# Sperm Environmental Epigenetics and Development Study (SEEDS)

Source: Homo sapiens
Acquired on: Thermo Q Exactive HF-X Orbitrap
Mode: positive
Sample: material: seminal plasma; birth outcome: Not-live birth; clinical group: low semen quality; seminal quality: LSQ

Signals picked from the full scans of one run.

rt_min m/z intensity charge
1.55 109.065 2.5e7 1
1.55 364.158 1.7e7 1
1.55 94.041 7.5e6 -
1.55 185.089 6.1e6 -
1.55 120.057 4.7e6 -
1.55 135.068 4.6e6 -
1.55 117.057 4.5e6 -
1.55 93.070 3.6e6 -
1.55 125.048 3.5e6 -
1.55 125.051 2.5e6 -
1.55 401.102 2.4e6 -
1.57 729.328 1.7e7 1
1.57 181.074 5.3e6 -
1.57 361.139 4.8e6 -
1.57 108.081 4.1e6 -
1.57 164.071 3.5e6 -
1.57 392.127 2.0e6 -
1.59 182.235 1.4e7 1
1.59 182.070 1.1e7 -
1.59 138.055 1.1e7 -
1.59 403.171 9.6e6 -
1.59 373.135 8.0e6 -
1.59 165.051 7.4e6 -
1.59 182.037 7.4e6 -
1.59 371.145 5.5e6 -
1.59 554.209 4.6e6 -
1.59 182.107 3.2e6 -
1.59 165.187 2.7e6 -
1.59 266.033 2.6e6 -
1.59 166.086 2.4e6 -
1.59 147.041 2.4e6 -
1.61 204.063 1.7e7 1
1.61 182.067 1.1e7 -
1.61 218.150 7.9e6 -
1.61 182.098 5.6e6 -
1.61 181.952 3.3e6 -
1.61 282.006 2.3e6 -
1.61 81.070 2.0e6 -
1.63 332.122 8.3e6 -
1.63 421.229 4.0e6 -
